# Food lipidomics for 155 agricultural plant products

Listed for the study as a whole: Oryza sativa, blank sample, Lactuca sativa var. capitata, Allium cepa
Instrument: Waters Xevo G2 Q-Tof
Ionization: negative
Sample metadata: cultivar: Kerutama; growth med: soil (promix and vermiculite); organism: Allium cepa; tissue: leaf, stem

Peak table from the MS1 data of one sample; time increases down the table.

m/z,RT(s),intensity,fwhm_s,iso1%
123.0545,571,2.4e2,5,-
156.9813,571,2.0e2,2,-
695.4713,572,6.8e2,3,-
121.0391,572,3.5e2,2,-
195.8132,572,5.6e2,4,-
938.5226,572,2.3e2,2,-
673.4662,572,2.3e2,3,-
142.8819,572,2.9e2,6,-
127.0519,572,2.1e2,2,-
938.5382,573,4.6e2,3,-
693.4621,573,3.4e2,3,-
101.9313,573,2.9e2,2,-
951.5147,573,2.6e2,4,-
144.8821,573,3.9e2,3,-
952.5201,573,3.7e2,2,-
697.4806,573,3.1e2,2,-
137.0303,574,2.6e2,1,-
669.4495,574,6.2e2,4,-
142.8846,574,6.1e2,2,-
937.5283,574,2.3e2,1,-
322.7200,574,4.0e2,2,-
870.6143,574,3.3e2,1,-
187.9393,574,3.1e2,2,-
134.0400,575,3.5e2,2,-
221.8411,575,4.0e2,2,-
697.4702,575,2.3e2,3,-
106.0429,575,2.0e2,3,-
101.9356,575,2.4e2,5,-
157.9288,576,2.2e2,2,-
938.5446,576,3.7e2,2,-
987.8434,576,3.4e2,2,42
199.8001,577,3.4e2,1,-
144.8839,577,3.3e2,2,-
124.0516,577,3.1e2,4,-
187.9386,577,4.5e2,1,-
112.9998,577,4.3e2,1,-
101.9320,577,6.4e2,1,-
182.8372,577,3.1e2,2,-
950.8946,577,2.0e2,2,-
122.0322,578,2.4e2,1,-
157.9273,579,2.9e2,2,-
697.4771,579,2.8e2,2,-
199.8076,579,2.4e2,2,-
221.8429,579,4.9e2,5,-
693.4405,579,2.9e2,4,-
106.0418,579,2.8e2,2,-
123.0570,579,2.7e2,3,-
187.9386,579,5.8e2,3,-
322.7162,579,4.3e2,4,-
324.7156,579,2.6e2,4,-
160.8443,579,2.0e2,3,-
695.4631,580,8.1e2,3,50
142.8827,580,3.6e2,5,-
144.8843,581,3.0e2,4,-
195.8092,581,7.9e2,3,-
199.8027,581,2.4e2,2,-
144.8793,582,5.9e2,5,-
696.4752,582,3.4e2,2,-
318.7165,582,1.9e2,2,-
952.5182,582,3.5e2,3,-
672.4675,582,3.4e2,3,-
148.0510,582,2.9e2,2,-
697.4731,582,4.2e2,1,-
1004.8583,582,3.3e2,3,-
870.6258,583,2.5e2,3,-
1003.8421,583,5.2e2,5,-
937.5348,583,5.2e2,3,80
219.8458,583,3.9e2,4,-
320.7153,583,4.4e2,4,-
195.8137,583,3.7e2,4,-
322.7155,584,5.5e2,3,-
1002.8399,584,7.2e2,4,-
221.8457,584,2.5e2,3,-
939.5272,584,2.3e2,3,-
485.2730,585,5.6e2,2,-
199.8037,585,4.5e2,2,-
697.4682,585,4.2e2,3,-
159.9785,585,2.3e2,4,-
697.4856,585,3.8e2,4,-
951.5138,585,2.1e2,2,-
107.0247,585,3.3e2,2,-
1003.8742,585,3.6e2,1,-
187.9389,585,3.5e2,2,-
670.4578,585,2.4e2,3,-
771.4143,585,2.1e2,2,-
124.0531,586,2.6e2,2,-
826.5478,586,2.2e2,1,-
673.4631,587,2.7e2,3,-
106.0415,587,4.3e2,2,-
937.5393,587,4.1e2,2,-
324.7168,587,2.7e2,1,-
696.4669,587,7.6e2,2,-
1002.8407,587,4.6e2,2,-
146.9671,587,3.6e2,1,-
136.0484,588,2.6e2,1,-
691.4430,588,2.0e2,2,-
672.4780,588,5.0e2,4,-
142.8842,588,2.8e2,4,-
219.8436,588,5.3e2,5,-
669.4409,588,6.9e2,2,40
199.8068,589,2.7e2,4,-
485.2802,589,4.1e2,1,-
672.4679,590,4.8e2,9,-
670.4584,590,4.7e2,2,-
159.9766,590,2.9e2,2,-
127.0509,590,2.8e2,6,-
174.9576,590,1.9e2,2,-
221.8426,591,3.9e2,3,-
137.0271,591,4.1e2,1,-
195.8070,591,6.6e2,1,-
226.8968,591,2.4e2,2,-
691.4409,591,2.2e2,5,-
322.7140,592,3.7e2,4,-
124.0512,592,2.3e2,3,-
938.5308,592,2.8e2,2,-
101.9329,592,2.1e2,2,-
195.8121,593,5.7e2,1,-
695.4651,593,5.5e2,3,-
142.8823,593,3.5e2,2,-
134.0347,593,2.7e2,3,-
162.8394,593,2.6e2,2,-
116.9266,593,2.9e2,2,-
199.8046,594,4.6e2,3,-
693.4486,594,4.3e2,5,-
673.4874,594,2.3e2,3,-
951.5135,594,2.2e2,2,-
937.5370,594,3.1e2,2,-
219.8422,594,5.6e2,2,-
670.4531,594,4.2e2,7,-
124.0488,594,3.1e2,2,-
123.0546,594,1.9e2,2,-
150.0652,595,2.1e2,2,-
802.5706,595,1.9e2,3,-
195.8077,596,3.7e2,3,-
245.9457,596,2.4e2,2,-
669.4516,596,8.2e2,12,-
696.4554,596,3.0e2,1,-
255.8254,596,1.9e2,3,-
146.8819,596,2.1e2,2,-
144.8813,597,4.1e2,3,-
951.5131,597,2.6e2,2,67
106.0388,597,6.2e2,2,-
695.4717,597,8.1e2,5,-
144.8829,597,4.4e2,2,-
123.0563,597,3.3e2,2,-
673.4705,597,2.4e2,4,-
937.5278,598,5.2e2,5,-
107.0271,598,2.6e2,3,-
197.8104,598,4.0e2,2,-
769.4262,598,3.3e2,1,-
939.5292,598,2.6e2,3,-
195.8115,599,4.6e2,5,-
121.0257,599,3.6e2,1,-
101.9344,599,3.8e2,1,-
758.4566,599,2.2e2,2,-
159.9761,600,2.5e2,2,-
691.4319,600,2.9e2,2,-
123.0573,600,1.9e2,3,-
937.5465,600,4.1e2,2,-
221.8411,600,3.0e2,4,-
142.8846,600,2.9e2,4,-
951.5219,600,2.4e2,3,-
124.0510,600,2.0e2,3,-
286.7519,601,2.7e2,2,-
322.7131,601,4.8e2,5,-
672.4687,601,3.6e2,5,-
197.8059,602,3.9e2,2,-
101.9348,602,3.9e2,3,-
219.8464,602,7.4e2,3,-
137.0319,602,3.4e2,3,-
106.0377,602,3.0e2,2,-
195.8089,603,4.7e2,2,-
669.4522,603,6.7e2,4,-
245.9500,603,2.2e2,3,-
144.8785,603,6.1e2,2,-
138.0193,603,2.3e2,3,-
697.4699,603,5.0e2,2,-
142.8815,603,4.8e2,2,-
320.7110,604,4.4e2,3,-
138.0228,604,2.1e2,3,-
127.0515,604,2.4e2,3,-
324.7148,604,2.5e2,2,-
696.4652,605,4.4e2,4,-
697.4853,605,4.1e2,3,-
157.9356,605,3.1e2,2,-
159.9745,605,2.3e2,1,-
322.7155,605,4.6e2,5,-
157.9309,605,2.8e2,3,-
187.9453,605,2.3e2,2,-
199.8029,605,3.4e2,3,-
123.0531,606,2.2e2,3,-
669.4546,606,4.9e2,1,-
144.8818,606,4.6e2,5,-
101.9337,606,4.3e2,1,-
195.8085,606,3.1e2,1,-
123.0569,606,3.2e2,1,-
261.8931,606,2.2e2,1,-
182.8311,607,2.2e2,2,-
139.0051,608,4.4e2,2,-
672.4685,608,4.0e2,2,-
696.4731,608,3.0e2,3,-
221.8364,608,2.4e2,3,-
142.8813,608,3.0e2,4,-
937.5540,608,6.9e2,3,-
698.4798,609,2.7e2,2,-
937.5327,609,6.3e2,2,-
219.8447,609,4.8e2,3,-
124.0514,609,2.8e2,2,-
697.4905,609,2.7e2,2,-
670.4592,609,2.4e2,1,-
952.5196,610,1.9e2,3,72
320.7185,610,4.1e2,2,-
673.4718,610,2.4e2,2,-
106.0378,611,3.8e2,2,-
870.6123,611,2.1e2,2,-
146.8778,611,1.9e2,3,-
673.4829,612,2.4e2,2,-
695.4759,612,6.2e2,2,-
951.5139,612,2.0e2,4,-
182.8383,612,2.1e2,3,-
219.8428,612,4.5e2,2,-
324.7136,612,3.0e2,6,-
159.9751,612,2.2e2,4,-
121.0422,612,2.1e2,4,-
320.7165,613,3.1e2,4,-
187.9407,614,4.0e2,2,-
221.8394,614,3.3e2,2,-
694.4654,614,2.2e2,3,-
146.9643,615,2.9e2,2,-
134.0383,615,2.3e2,3,-
322.7197,615,7.2e2,1,-
491.3682,615,3.0e2,1,-
695.4647,615,7.6e2,16,-
219.8455,616,2.8e2,1,-
142.8837,616,6.5e2,1,-
697.4767,616,4.8e2,2,-
672.4632,616,3.6e2,3,-
696.4761,616,6.3e2,1,-
174.9551,616,4.1e2,1,-
134.8982,617,2.2e2,2,-
101.9314,617,5.6e2,2,-
221.8446,617,2.5e2,6,-
219.8466,618,5.0e2,2,-
937.5355,618,3.6e2,3,49
148.0555,618,2.4e2,3,-
318.7211,618,2.2e2,7,-
670.4509,618,2.6e2,4,-
195.8127,618,3.6e2,2,-
953.5061,618,2.3e2,2,-
231.9305,619,2.8e2,2,-
134.8926,619,2.0e2,2,-
696.4705,619,5.0e2,2,-
691.4328,619,2.7e2,5,-
144.8830,619,3.6e2,3,-
219.8415,620,5.2e2,2,-
167.8764,620,3.6e2,2,-
938.5362,620,3.6e2,4,-
159.9746,620,2.8e2,1,-
151.0523,620,2.0e2,2,-
226.8979,621,2.4e2,1,-
182.8346,622,3.8e2,2,-
219.8434,622,5.4e2,2,-
322.7138,622,7.7e2,2,-
485.2888,622,2.5e2,2,-
670.4607,622,3.6e2,3,-
937.5354,623,3.9e2,3,-
144.8791,623,3.6e2,2,-
123.0577,623,4.6e2,1,-
320.7267,623,4.3e2,2,-
159.9782,623,3.7e2,3,-
187.9431,623,2.2e2,2,-
124.0526,623,1.9e2,2,-
195.8151,623,4.0e2,4,-
199.8072,624,3.1e2,2,-
106.0395,624,2.5e2,4,-
146.9670,624,3.8e2,2,-
144.8840,624,2.8e2,1,-
673.4747,625,3.1e2,2,-
669.4502,625,7.2e2,11,-
937.5481,625,2.7e2,1,-
181.9384,625,2.4e2,2,-
672.4720,625,3.3e2,3,-
195.8123,625,4.7e2,2,-
951.5168,625,2.8e2,1,-
197.8075,626,8.2e2,2,-
124.0553,626,2.2e2,2,-
148.0484,626,2.1e2,2,-
952.5117,626,2.9e2,2,-
199.8073,627,3.3e2,2,-
124.0534,627,3.2e2,7,-
142.8825,627,5.1e2,3,-
322.7201,627,2.9e2,2,-
137.0118,627,1.9e2,3,-
938.5329,628,3.3e2,5,61
693.4496,628,5.5e2,2,-
146.9674,628,1.9e2,2,-
694.4603,628,4.6e2,1,-
670.4564,629,3.0e2,2,-
257.8212,629,4.0e2,2,-
324.7150,629,2.0e2,5,-
952.5228,629,1.9e2,2,-
698.4875,629,2.6e2,2,-
150.0673,630,2.2e2,3,-
320.7261,630,4.4e2,2,-
693.4335,630,2.7e2,1,-
221.8472,630,2.3e2,2,-
119.9479,630,2.6e2,3,-
377.2702,630,2.0e2,2,-
106.0434,630,1.9e2,4,-
144.8790,631,6.3e2,3,-
696.4796,631,3.0e2,3,-
123.0559,631,2.4e2,4,-
695.4648,631,6.5e2,9,-
139.0079,631,2.6e2,3,-
127.0485,631,2.4e2,2,-
146.9650,631,2.0e2,3,-
195.8126,631,5.2e2,3,-
672.4764,631,2.1e2,1,-
670.4533,631,4.4e2,4,-
187.9438,632,2.9e2,2,-
148.0521,633,2.4e2,4,-
261.8896,633,2.4e2,3,-
195.8090,633,4.1e2,2,-
697.4797,633,4.8e2,2,-
181.9355,633,2.1e2,1,-
322.7148,634,4.6e2,4,-
138.0229,634,2.8e2,2,-
231.9293,634,2.1e2,2,-
257.8222,634,2.6e2,3,-
937.5338,634,4.0e2,5,-
134.8940,634,4.0e2,2,-
134.0371,634,2.0e2,2,-
199.8054,635,2.1e2,4,-
219.8446,635,6.6e2,2,-
695.4736,635,6.5e2,2,-
142.8836,636,3.4e2,4,-
120.0578,636,2.0e2,2,-
127.0495,636,2.8e2,2,-
879.8437,636,5.6e2,2,-
696.4620,636,4.2e2,3,-
187.9390,636,3.1e2,2,-
226.8962,636,2.8e2,2,-
136.0535,636,2.6e2,2,-
137.0345,637,2.1e2,1,-
201.9566,637,3.2e2,1,-
694.4503,637,2.6e2,4,-
673.4801,637,2.0e2,4,-
146.9696,637,1.9e2,2,-
134.8940,638,1.9e2,2,-
880.8615,638,2.9e2,5,-
320.7173,638,5.2e2,2,-
696.4729,638,2.5e2,4,-
221.8448,638,2.2e2,2,-
139.0086,638,2.2e2,2,-
691.4384,638,1.9e2,3,-
136.0497,639,2.6e2,1,-
697.4672,639,8.1e2,1,-
938.5281,639,4.5e2,2,-
187.9444,640,5.9e2,3,-
182.8382,640,3.3e2,2,-
219.8482,640,4.2e2,2,-
159.9760,640,2.0e2,2,-
199.8082,640,2.6e2,2,-
261.8944,641,3.4e2,2,-
148.0500,641,2.6e2,2,-
123.0561,641,3.8e2,1,-
952.5027,641,3.7e2,3,-
231.9305,641,2.3e2,4,-
937.5293,641,6.1e2,3,-
696.4801,641,3.5e2,2,-
160.8414,641,3.0e2,2,-
195.8119,642,3.2e2,4,-
324.7185,642,2.9e2,1,-
110.0335,642,2.8e2,2,-
106.0407,642,2.3e2,3,-
670.4557,642,2.1e2,2,-
951.5329,642,4.4e2,2,-
939.5345,643,3.0e2,3,-
871.6334,643,3.0e2,1,-
952.5255,643,2.1e2,4,-
322.7160,644,6.0e2,2,-
320.7130,644,5.1e2,2,-
672.4555,644,3.4e2,3,-
146.9663,644,2.1e2,6,-
199.8042,644,3.7e2,2,-
195.8090,644,3.3e2,3,-
139.0085,644,3.2e2,2,-
870.6307,644,2.1e2,2,-
693.4542,644,3.0e2,2,-
221.8434,644,3.1e2,5,-
106.0360,644,2.7e2,2,-
123.0503,644,2.3e2,2,-
695.4589,645,8.1e2,6,-
697.4781,645,4.5e2,2,-
124.0497,645,4.2e2,1,-
137.0083,645,2.9e2,2,-
951.5081,645,2.5e2,4,-
261.8971,645,1.9e2,2,-
695.4737,645,6.2e2,4,-
123.0564,645,2.0e2,4,-
